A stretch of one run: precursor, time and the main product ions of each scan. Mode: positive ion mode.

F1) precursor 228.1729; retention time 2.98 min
83.0857/4 | 84.0890/4 | 100.1121/100 | 101.1154/93 | 117.1387/2 | 118.1421/1 | 139.0868/1 | 140.0903/2 | 210.1683/63

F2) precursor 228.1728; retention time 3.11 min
83.0857/4 | 84.0890/4 | 100.1121/100 | 101.1154/90 | 117.1386/1 | 118.1421/1 | 139.0866/1 | 140.0903/2 | 210.1683/66

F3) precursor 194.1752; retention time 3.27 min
93.0698/4 | 106.0734/8 | 107.0490/5 | 117.0903/6 | 118.0946/5 | 120.0525/13 | 121.0557/11 | 134.0601/6 | 135.0441/75 | 136.0758/100 | 142.9776/5 | 148.0759/10 | 148.1113/4 | 149.0234/13 | 149.0596/9 | 150.0915/9 | 152.0696/4 | 162.0915/6 | 166.0867/4 | 166.1229/10 | 170.9728/7 | 176.0337/5 | 176.0706/24 | 176.1071/17 | 176.1438/11 | 177.1119/6

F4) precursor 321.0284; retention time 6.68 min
84.9599/93 | 93.0694/3 | 102.9704/16 | 107.0857/4 | 119.0852/3 | 120.9808/5 | 145.0173/20 | 145.1017/3 | 146.9968/3 | 147.1169/3 | 149.0603/3 | 159.1169/3 | 163.0278/17 | 173.1326/3 | 177.0914/3 | 187.1118/3 | 191.0227/3 | 201.1270/3 | 203.1076/3 | 215.1059/3 | 229.1233/3 | 230.9969/5 | 243.1382/4 | 249.0072/37 | 250.9872/10 | 257.1542/8 | 261.1490/3 | 267.0173/8 | 268.9971/4 | 275.0224/4 | 275.1631/3 | 285.1493/5 | 285.1858/4 | 293.0339/14 | 303.1591/7 | 321.0286/100

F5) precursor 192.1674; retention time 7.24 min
91.0544/2 | 100.0758/6 | 105.0336/5 | 106.0370/15 | 107.0392/10 | 109.0648/3 | 119.0493/100 | 128.0194/2

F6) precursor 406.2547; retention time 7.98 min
83.0495/3 | 95.0856/5 | 97.0650/5 | 111.0439/7 | 129.0540/3 | 141.0910/10 | 148.8295/3 | 155.0701/33 | 155.1059/3 | 173.0810/9 | 192.1384/18 | 214.1204/100 | 215.1239/100 | 215.1447/8 | 217.1075/10 | 274.8995/4 | 275.2783/3 | 376.8484/4 | 389.1826/26

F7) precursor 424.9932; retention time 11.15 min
81.0700/5 | 89.0598/11 | 92.8992/5 | 95.0492/10 | 107.0856/9 | 109.1014/10 | 111.1167/9 | 119.0858/6 | 123.0809/6 | 157.9433/7 | 161.1331/7 | 203.1421/6 | 239.1479/5 | 364.3773/5 | 415.4995/6 | 424.9933/100

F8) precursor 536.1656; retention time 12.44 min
91.0575/14 | 149.0451/20 | 167.0557/26 | 211.8503/1 | 221.0841/4 | 223.0645/6 | 223.0837/1 | 225.0446/6 | 227.0221/1 | 239.0949/8 | 245.2874/1 | 267.0012/1 | 281.0511/16 | 283.0304/6 | 299.0620/100 | 324.9874/1 | 344.9767/16 | 359.0290/7 | 415.0375/10 | 503.1082/4

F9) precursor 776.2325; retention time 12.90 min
75.0264/2 | 91.0574/67 | 114.0731/2 | 149.0451/16 | 167.0557/28 | 181.9215/2 | 221.0852/3 | 223.0435/2 | 223.0638/34 | 225.0432/25 | 227.0226/7 | 239.0951/5 | 266.9995/4 | 268.9789/16 | 281.0510/14 | 283.0293/8 | 285.0100/65 | 297.0833/8 | 299.0620/89 | 303.0197/10 | 324.9852/5 | 339.0376/3 | 341.0180/7 | 342.9975/6 | 344.9762/5 | 355.0702/100 | 356.9212/2 | 359.0288/59 | 371.1015/31 | 373.0809/14 | 415.0383/3 | 429.0894/23 | 445.1216/5 | 457.4637/2 | 503.1104/3 | 717.7030/2

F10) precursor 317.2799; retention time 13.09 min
80.9480/4 | 87.8906/2 | 87.9289/2 | 88.0395/4 | 88.0759/5 | 90.9767/100 | 102.0909/3 | 141.1025/3 | 151.0724/2 | 167.8844/2 | 193.9256/13 | 204.9181/2 | 205.9247/11 | 212.9058/2 | 220.8835/3 | 221.9206/66 | 230.2492/5 | 233.9190/3 | 248.8783/5 | 249.8908/5 | 249.9154/79 | 256.2632/38 | 259.8541/3 | 271.8932/5 | 289.9077/14 | 294.8847/6 | 299.2368/2 | 317.2802/37

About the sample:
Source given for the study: environmental samples
MS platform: Q Exactive
Material: reef water dissolved organic matter
Setting: coral reef
Data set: Moorea2021 Diel PearlJam Recharge
Keywords: Coral reefs, DOM
